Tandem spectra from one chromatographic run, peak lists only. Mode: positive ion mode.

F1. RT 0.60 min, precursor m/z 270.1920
86.095|209 / 98.058|561 / 138.127|228 / 141.102|279 / 166.121|258 / 183.148|1279 / 211.143|3198 / 212.147|301 / 253.164|493 / 270.192|9999

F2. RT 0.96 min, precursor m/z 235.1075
86.095|882 / 110.071|793 / 120.080|9999 / 121.084|1235 / 144.079|922 / 160.074|625 / 189.100|754 / 207.112|4760 / 208.114|620 / 235.108|9101

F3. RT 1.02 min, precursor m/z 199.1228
105.069|9999 / 106.073|764 / 199.123|6171

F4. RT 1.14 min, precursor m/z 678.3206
190.060|1749 / 193.072|901 / 217.073|1057 / 235.082|6601 / 244.128|3025 / 294.119|1041 / 304.104|2966 / 322.114|2834 / 435.199|2263 / 678.320|9999

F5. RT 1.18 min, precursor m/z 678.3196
190.060|2481 / 193.071|1080 / 217.071|1246 / 235.082|7372 / 244.129|3315 / 294.119|1120 / 304.103|4377 / 322.114|3567 / 435.198|2329 / 678.320|9999

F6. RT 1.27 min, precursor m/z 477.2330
144.080|8705 / 145.084|1065 / 151.061|1142 / 157.097|1246 / 214.053|1712 / 217.097|6479 / 229.154|9999 / 230.157|1139 / 249.089|4636 / 360.686|1859

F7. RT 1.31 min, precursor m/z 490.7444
110.069|589 / 116.069|1014 / 244.128|829 / 245.127|928 / 261.122|553 / 341.180|827 / 360.686|9999 / 361.188|4389 / 361.689|753 / 488.251|826

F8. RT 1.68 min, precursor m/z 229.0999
125.069|2614 / 153.101|839 / 181.097|9999 / 182.098|817 / 229.100|5351

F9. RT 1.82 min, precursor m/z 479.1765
173.091|364 / 181.096|399 / 251.082|9999 / 252.085|1544 / 253.083|527 / 257.077|345 / 270.145|1234

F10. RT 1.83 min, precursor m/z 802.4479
84.079|391 / 129.101|626 / 147.076|649 / 233.128|710 / 244.130|3950 / 245.133|444 / 261.124|422 / 299.209|421 / 504.248|558 / 802.448|9999

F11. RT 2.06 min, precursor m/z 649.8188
217.117|4484 / 221.103|2014 / 235.117|1197 / 285.100|2237 / 314.171|9999 / 315.175|1930 / 349.164|1148 / 413.158|1614 / 493.235|1618 / 649.818|7240

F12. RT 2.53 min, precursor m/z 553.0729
86.055|455 / 155.044|374 / 200.044|1159 / 228.026|669 / 229.046|2407 / 230.049|305 / 325.034|437 / 326.053|9999 / 327.056|1548

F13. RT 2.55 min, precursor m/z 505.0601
86.054|644 / 136.009|2124 / 229.045|9999 / 230.047|1129 / 249.040|1050 / 277.022|409

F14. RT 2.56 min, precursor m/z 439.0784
86.053|4831 / 116.013|2773 / 183.059|6669 / 211.042|9999 / 212.044|1061 / 229.043|4211 / 324.071|6738 / 325.073|1008 / 326.049|3628 / 439.078|9511

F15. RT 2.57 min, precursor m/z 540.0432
86.053|2165 / 155.041|1181 / 183.022|801 / 183.059|1310 / 200.041|6288 / 211.039|840 / 215.033|9999 / 216.035|1240 / 228.022|1808 / 316.033|816

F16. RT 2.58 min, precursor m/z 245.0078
98.011|763 / 120.020|4655 / 121.023|392 / 130.984|157 / 152.989|352 / 153.997|3335 / 154.999|308 / 172.027|433 / 217.026|820 / 245.008|9999

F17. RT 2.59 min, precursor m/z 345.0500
86.052|2433 / 110.016|9999 / 116.012|3569 / 178.046|2817 / 217.042|704 / 223.045|5253 / 229.041|7787 / 230.044|923 / 251.026|9135 / 252.028|1289

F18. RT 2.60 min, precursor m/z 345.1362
86.074|2507 / 110.043|9999 / 116.041|3632 / 178.089|3037 / 217.096|826 / 223.100|5087 / 229.098|7050 / 230.100|922 / 251.088|8817 / 252.091|1434

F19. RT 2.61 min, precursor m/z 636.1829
116.041|1022 / 120.050|2269 / 136.041|1545 / 233.071|3881 / 261.059|5390 / 358.124|1236 / 376.094|9999 / 377.097|2088 / 521.146|1036 / 636.183|973

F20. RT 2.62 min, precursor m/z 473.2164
86.084|318 / 120.065|1000 / 183.124|313 / 217.106|1592 / 229.126|9999 / 230.128|1174 / 245.097|1200 / 263.106|342 / 376.175|817 / 473.218|826

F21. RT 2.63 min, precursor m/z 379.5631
102.015|6142 / 118.040|7621 / 143.063|7343 / 171.047|4782 / 217.050|9408 / 227.015|6791 / 229.030|3833 / 245.034|8759 / 268.063|6279 / 344.050|9999

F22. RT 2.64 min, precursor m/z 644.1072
127.036|1921 / 155.022|2440 / 199.032|1528 / 217.050|1537 / 227.014|1734 / 229.067|9999 / 344.051|5366 / 530.094|6811 / 531.097|2049 / 588.078|3330

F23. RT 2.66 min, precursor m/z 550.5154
136.006|2544 / 155.003|1788 / 183.057|921 / 212.979|898 / 217.024|1345 / 229.998|9999 / 231.000|1102 / 235.026|1647 / 337.053|1152 / 365.035|1734

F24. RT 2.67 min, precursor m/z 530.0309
120.019|789 / 127.021|2489 / 155.002|2898 / 183.058|449 / 229.039|9999 / 230.042|1332 / 301.997|1106 / 376.035|704 / 398.999|484 / 530.032|2046

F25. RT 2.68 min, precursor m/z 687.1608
212.049|1367 / 217.028|2253 / 218.036|1839 / 229.097|9999 / 230.100|1582 / 288.048|1305 / 331.093|1767 / 440.140|3047 / 684.201|2546 / 685.197|4746

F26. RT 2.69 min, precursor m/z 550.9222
136.107|2605 / 155.117|1667 / 213.136|908 / 217.185|1407 / 230.167|9999 / 231.171|1088 / 235.199|1570 / 263.200|911 / 337.303|1133 / 365.305|1482

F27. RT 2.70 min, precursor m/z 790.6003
120.108|875 / 127.116|803 / 136.107|1933 / 155.117|1534 / 229.209|4016 / 233.184|1163 / 261.185|934 / 286.243|1644 / 383.319|1844 / 790.601|9999

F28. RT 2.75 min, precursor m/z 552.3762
86.096|1662 / 183.149|2793 / 211.144|3752 / 229.155|9999 / 230.114|1020 / 230.157|1067 / 324.228|2956 / 342.238|1113 / 439.293|783 / 552.375|9418

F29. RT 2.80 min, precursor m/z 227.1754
86.095|4560 / 87.097|388 / 114.042|294 / 114.091|1188 / 115.083|183 / 154.159|1510 / 155.164|244 / 182.156|1188 / 199.183|2181 / 227.176|9999

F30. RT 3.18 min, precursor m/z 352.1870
96.080|392 / 123.054|1023 / 137.105|363 / 179.117|5756 / 180.118|482 / 194.115|827 / 207.112|336 / 235.107|9999 / 236.110|1030 / 352.187|5029

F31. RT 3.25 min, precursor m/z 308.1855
120.077|6153 / 158.062|5164 / 171.075|9999 / 179.082|5382 / 182.079|9447 / 184.077|6811 / 216.076|4942 / 258.113|5382 / 264.157|5494 / 306.220|5382

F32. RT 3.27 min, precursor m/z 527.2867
172.075|1418 / 185.044|484 / 200.070|9999 / 201.073|1055 / 229.154|2683 / 271.143|3523 / 299.138|4768 / 300.143|1023

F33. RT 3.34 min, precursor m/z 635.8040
120.075|2668 / 180.100|2922 / 229.153|6684 / 230.116|2500 / 231.111|3679 / 245.104|2163 / 245.120|2668 / 259.123|2529 / 263.143|2107 / 635.802|9999

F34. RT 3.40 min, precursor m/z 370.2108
86.094|1572 / 160.050|1202 / 178.060|5463 / 183.147|1936 / 206.055|3911 / 229.155|7890 / 273.134|9999 / 274.137|1726 / 301.129|5864 / 302.133|1556

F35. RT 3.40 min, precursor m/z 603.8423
86.095|4028 / 154.121|6362 / 182.116|5205 / 199.107|4587 / 217.130|4938 / 227.103|5766 / 230.112|8534 / 344.184|9999 / 365.222|4277 / 583.326|9794

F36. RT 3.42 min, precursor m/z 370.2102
178.060|4670 / 183.149|1784 / 206.056|3684 / 211.143|1345 / 229.154|9276 / 230.157|1077 / 273.134|9999 / 274.136|2240 / 301.130|7695 / 302.132|1230

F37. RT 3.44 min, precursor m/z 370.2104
86.095|1730 / 178.061|3752 / 183.149|2496 / 206.056|3752 / 229.155|9999 / 269.142|1517 / 273.135|8661 / 274.131|1810 / 301.130|5937 / 302.134|2512

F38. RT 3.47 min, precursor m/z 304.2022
148.048|565 / 165.138|454 / 176.081|873 / 190.093|641 / 205.085|868 / 208.146|913 / 248.140|1090 / 261.144|883 / 276.207|762 / 304.202|9999

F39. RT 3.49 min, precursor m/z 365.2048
94.027|699 / 148.074|4777 / 149.076|828 / 242.083|2568 / 243.082|1555 / 252.113|1198 / 303.127|956 / 363.173|5292 / 363.651|1155 / 365.205|9999

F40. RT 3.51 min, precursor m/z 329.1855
94.027|501 / 148.075|7699 / 149.078|806 / 208.096|6699 / 209.103|553 / 329.186|9999

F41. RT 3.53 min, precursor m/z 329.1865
94.026|408 / 120.045|376 / 130.065|344 / 148.075|9999 / 149.077|911 / 150.083|352 / 208.096|8442 / 209.099|1023 / 281.166|408 / 329.187|9809

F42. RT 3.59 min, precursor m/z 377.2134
118.082|1290 / 120.081|9203 / 148.075|2507 / 166.087|9999 / 183.148|2059 / 184.133|2939 / 192.077|1550 / 229.155|1774 / 287.150|3462 / 315.144|2805

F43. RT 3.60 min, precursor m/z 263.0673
84.081|1759 / 136.048|1108 / 149.150|1335 / 166.084|1108 / 174.068|1205 / 219.099|1009 / 220.093|2313 / 222.112|977 / 241.069|977 / 263.066|9999

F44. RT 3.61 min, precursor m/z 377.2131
116.068|2178 / 120.078|9258 / 129.066|2062 / 148.074|9999 / 166.085|5989 / 227.089|1634 / 229.154|4784 / 242.080|1595 / 287.150|4629 / 364.658|1790

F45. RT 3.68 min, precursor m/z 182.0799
113.962|853 / 113.985|984 / 123.091|1443 / 125.071|1180 / 150.045|951 / 153.136|2851 / 155.113|1082 / 164.056|1509 / 165.157|885 / 182.082|9999

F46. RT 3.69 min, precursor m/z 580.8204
101.069|1278 / 179.157|1121 / 199.105|1233 / 207.149|1936 / 227.105|845 / 235.144|9999 / 236.147|1271 / 344.184|3049 / 455.262|568 / 578.292|680

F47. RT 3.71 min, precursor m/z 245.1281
77.015|1240 / 79.012|1528 / 98.931|1240 / 120.080|5869 / 146.986|1240 / 153.106|1322 / 179.070|1488 / 218.094|1240 / 218.136|1074 / 245.129|9999

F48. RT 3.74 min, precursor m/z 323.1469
174.039|507 / 195.028|479 / 195.966|423 / 207.037|451 / 211.134|408 / 244.128|451 / 251.123|1155 / 280.185|2661 / 281.197|633 / 323.144|9999

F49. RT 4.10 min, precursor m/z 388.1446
204.080|2519 / 231.089|2220 / 232.099|7128 / 233.101|1299 / 242.079|805 / 243.093|4882 / 271.089|1766 / 360.149|8144 / 361.155|1571 / 388.145|9999

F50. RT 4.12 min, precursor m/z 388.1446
231.091|3042 / 232.101|8481 / 243.090|4653 / 244.092|2580 / 271.087|2258 / 303.123|3225 / 344.129|2258 / 360.152|5854 / 361.146|4470 / 388.149|9999

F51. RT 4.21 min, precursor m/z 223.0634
86.976|4912 / 127.121|5263 / 153.002|7367 / 175.962|5263 / 178.087|5615 / 180.090|5615 / 200.942|7016 / 201.063|5439 / 210.013|7895 / 223.060|9999

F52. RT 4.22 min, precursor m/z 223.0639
98.972|1848 / 126.025|1413 / 133.011|1576 / 136.111|1848 / 147.078|1684 / 162.050|2010 / 199.010|2010 / 205.197|1576 / 212.013|1467 / 223.065|9999

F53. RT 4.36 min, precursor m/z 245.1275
86.086|1041 / 120.080|3569 / 154.070|4794 / 181.102|1376 / 214.089|1376 / 217.133|3086 / 224.082|929 / 224.134|967 / 226.173|1078 / 245.130|9999

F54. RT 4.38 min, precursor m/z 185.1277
84.063|1326 / 86.096|1847 / 110.072|1566 / 140.112|1566 / 143.954|1205 / 149.011|1285 / 157.130|1405 / 173.081|2571 / 182.072|1526 / 185.130|9999

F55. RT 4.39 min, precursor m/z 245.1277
120.078|5205 / 125.069|2101 / 150.139|1598 / 154.073|4658 / 216.087|1598 / 217.091|2329 / 217.132|3745 / 218.097|1553 / 219.107|1461 / 245.129|9999

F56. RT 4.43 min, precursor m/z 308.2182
152.084|1135 / 171.099|1310 / 211.143|3711 / 246.143|1659 / 267.150|1092 / 283.122|1659 / 303.089|1442 / 306.219|1092 / 306.307|1747 / 308.220|9999

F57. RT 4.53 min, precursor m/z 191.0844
107.071|1070 / 135.093|1070 / 152.895|959 / 163.038|554 / 163.053|922 / 168.056|812 / 186.997|1291 / 187.052|590 / 189.068|3689 / 191.086|9999

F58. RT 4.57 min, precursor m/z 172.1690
84.084|911 / 104.011|657 / 116.980|593 / 126.087|657 / 141.026|953 / 145.072|635 / 147.049|1038 / 154.939|572 / 167.025|614 / 172.170|9999

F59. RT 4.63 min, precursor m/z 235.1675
82.046|700 / 86.097|700 / 130.989|728 / 148.993|728 / 156.070|868 / 157.017|700 / 179.104|700 / 188.061|980 / 217.198|1512 / 235.168|9999

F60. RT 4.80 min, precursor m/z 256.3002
85.065|813 / 113.149|934 / 127.150|813 / 141.116|903 / 195.117|843 / 196.117|873 / 204.029|934 / 238.909|1024 / 254.060|873 / 256.302|9999

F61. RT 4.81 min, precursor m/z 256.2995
135.077|1015 / 142.049|1015 / 168.118|1616 / 184.994|1241 / 209.060|1053 / 219.025|1165 / 228.103|1128 / 235.046|1466 / 244.121|1390 / 256.301|9999

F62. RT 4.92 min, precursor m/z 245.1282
120.078|4663 / 121.081|1268 / 126.075|1380 / 154.074|1119 / 155.078|1082 / 181.055|1529 / 217.137|1604 / 230.138|1380 / 231.065|1231 / 245.129|9999

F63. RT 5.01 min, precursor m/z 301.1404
84.957|575 / 86.097|700 / 146.997|625 / 245.082|1100 / 251.055|800 / 252.102|575 / 256.109|875 / 277.136|850 / 297.895|625 / 301.138|9999

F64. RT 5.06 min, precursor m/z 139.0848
94.041|886 / 109.076|728 / 115.963|791 / 121.074|2690 / 122.081|823 / 139.086|9999

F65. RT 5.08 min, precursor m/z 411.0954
86.050|257 / 144.066|257 / 177.970|227 / 223.094|257 / 229.156|204 / 272.076|227 / 303.066|227 / 350.795|235 / 350.916|227 / 411.093|9999

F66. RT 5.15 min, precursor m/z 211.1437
84.069|161 / 86.094|1084 / 98.058|843 / 114.093|301 / 138.126|402 / 154.075|204 / 183.149|290 / 195.085|215 / 209.226|161 / 211.144|9999

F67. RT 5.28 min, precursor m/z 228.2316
81.069|1483 / 125.067|742 / 130.096|767 / 153.101|1177 / 178.014|767 / 181.091|1560 / 181.112|1125 / 182.150|742 / 200.181|793 / 228.230|9999

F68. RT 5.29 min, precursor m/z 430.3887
98.060|563 / 130.998|546 / 149.003|512 / 183.154|461 / 188.077|478 / 311.296|9999 / 312.297|2372 / 338.136|597 / 385.095|461 / 430.389|8227

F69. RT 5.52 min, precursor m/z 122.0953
105.067|9999 / 122.094|3361

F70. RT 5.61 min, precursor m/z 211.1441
86.095|1926 / 98.059|1166 / 113.071|241 / 114.098|241 / 154.073|730 / 155.146|309 / 183.150|730 / 184.167|278 / 185.045|211 / 211.144|9999

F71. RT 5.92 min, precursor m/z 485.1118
120.084|217 / 153.022|312 / 160.089|304 / 182.088|246 / 225.043|493 / 229.029|290 / 272.178|225 / 299.098|225 / 430.142|210 / 485.113|9999

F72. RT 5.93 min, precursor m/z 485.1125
215.144|220 / 223.051|364 / 225.055|199 / 227.039|488 / 299.064|247 / 303.054|199 / 307.225|247 / 368.268|227 / 445.655|213 / 485.113|9999

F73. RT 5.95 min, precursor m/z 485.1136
101.001|964 / 131.002|900 / 166.065|1158 / 229.103|1093 / 283.027|868 / 386.138|900 / 439.030|964 / 441.195|933 / 443.171|964 / 485.112|9999

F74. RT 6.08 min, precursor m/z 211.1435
86.094|1257 / 98.059|324 / 111.057|410 / 138.128|590 / 140.144|400 / 147.113|305 / 154.073|972 / 184.149|305 / 185.170|362 / 211.144|9999

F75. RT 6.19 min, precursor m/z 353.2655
75.027|1038 / 77.005|1557 / 96.015|1072 / 119.071|692 / 129.014|692 / 167.107|796 / 177.015|934 / 331.307|2284 / 349.299|761 / 353.266|9999

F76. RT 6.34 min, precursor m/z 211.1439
86.095|1077 / 98.060|1044 / 114.090|473 / 138.126|400 / 154.073|310 / 155.153|718 / 156.155|302 / 183.147|294 / 194.120|383 / 211.144|9999

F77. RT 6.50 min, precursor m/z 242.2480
84.072|997 / 98.058|764 / 120.081|1462 / 144.046|997 / 154.065|1163 / 181.104|864 / 184.911|698 / 192.911|698 / 224.229|964 / 242.248|9999

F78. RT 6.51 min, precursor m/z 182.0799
86.096|762 / 111.038|704 / 132.965|792 / 138.067|1202 / 139.979|733 / 149.012|792 / 153.136|1817 / 157.929|821 / 164.073|3049 / 182.082|9999

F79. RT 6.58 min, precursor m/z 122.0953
93.041|766 / 105.068|9999 / 106.071|936 / 122.095|3403

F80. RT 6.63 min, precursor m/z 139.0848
101.983|674 / 109.076|787 / 112.034|712 / 112.096|787 / 113.101|1236 / 116.965|487 / 121.090|599 / 122.078|1573 / 139.086|9999

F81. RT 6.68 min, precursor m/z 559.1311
191.002|156 / 224.062|235 / 225.045|378 / 229.117|235 / 286.007|170 / 357.064|252 / 360.194|361 / 375.098|161 / 546.633|182 / 559.131|9999

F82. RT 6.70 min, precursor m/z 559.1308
80.946|209 / 223.063|383 / 224.065|337 / 225.066|265 / 226.048|322 / 301.214|306 / 360.198|403 / 373.103|587 / 374.096|291 / 559.129|9999

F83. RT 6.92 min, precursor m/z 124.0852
75.940|590 / 106.072|590 / 107.057|755 / 116.970|967 / 124.085|9999

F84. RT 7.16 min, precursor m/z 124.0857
95.048|649 / 102.943|514 / 106.071|973 / 115.963|757 / 124.085|9999

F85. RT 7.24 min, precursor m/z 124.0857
83.061|1250 / 116.970|937 / 124.082|9999

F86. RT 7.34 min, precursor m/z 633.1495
226.042|854 / 286.006|422 / 299.082|288 / 301.059|541 / 356.063|345 / 358.066|340 / 359.067|330 / 373.093|376 / 431.086|309 / 633.149|9999

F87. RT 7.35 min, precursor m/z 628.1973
207.033|2278 / 223.063|5375 / 225.041|7563 / 281.051|2610 / 285.008|2851 / 297.080|2365 / 299.060|5424 / 355.071|6694 / 371.102|9999 / 372.102|2505

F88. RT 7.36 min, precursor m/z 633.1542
167.053|502 / 223.064|771 / 225.042|1677 / 227.037|637 / 283.356|539 / 301.061|404 / 357.061|820 / 361.040|465 / 373.101|991 / 633.150|9999

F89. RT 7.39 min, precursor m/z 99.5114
79.016|1115 / 88.006|1463 / 97.009|9999 / 98.005|1950

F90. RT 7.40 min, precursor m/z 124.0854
81.069|970 / 97.064|545 / 106.072|637 / 115.963|576 / 116.964|818 / 124.086|9999

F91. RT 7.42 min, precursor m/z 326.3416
147.071|864 / 174.990|502 / 229.213|754 / 256.273|785 / 261.896|675 / 285.280|3625 / 286.277|738 / 303.290|1382 / 304.314|612 / 326.342|9999

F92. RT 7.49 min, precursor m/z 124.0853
79.054|1482 / 83.054|509 / 116.969|2917 / 124.085|9999

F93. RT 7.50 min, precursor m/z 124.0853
83.061|1512 / 84.058|784 / 101.947|448 / 103.951|728 / 124.086|9999

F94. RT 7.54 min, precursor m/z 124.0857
83.054|714 / 97.077|1972 / 101.947|816 / 106.073|816 / 119.957|680 / 124.085|9999

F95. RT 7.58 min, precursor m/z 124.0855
77.038|765 / 119.960|694 / 124.087|9999

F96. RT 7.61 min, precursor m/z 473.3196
173.030|817 / 229.100|602 / 249.068|7519 / 305.129|4655 / 306.137|1763 / 361.193|7592 / 362.197|1705 / 417.256|9999 / 418.254|1146 / 473.320|4970

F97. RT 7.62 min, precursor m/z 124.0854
84.041|813 / 106.074|911 / 107.072|763 / 124.086|9999

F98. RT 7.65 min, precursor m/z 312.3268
125.134|915 / 171.139|345 / 173.093|447 / 197.096|589 / 225.070|732 / 252.127|651 / 268.300|1199 / 285.001|447 / 310.309|529 / 312.325|9999

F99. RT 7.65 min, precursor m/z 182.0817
116.937|630 / 125.036|859 / 125.961|831 / 127.123|1461 / 133.058|630 / 145.072|802 / 153.139|859 / 155.116|630 / 164.067|2663 / 182.081|9999

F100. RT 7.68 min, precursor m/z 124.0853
97.027|972 / 124.084|9999

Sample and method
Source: Escherichia coli
Mass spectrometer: maXis 4G
Sample: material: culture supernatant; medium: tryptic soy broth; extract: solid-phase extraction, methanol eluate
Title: AMG Bloom Attack
Keywords: bacteria, cultures, bloom
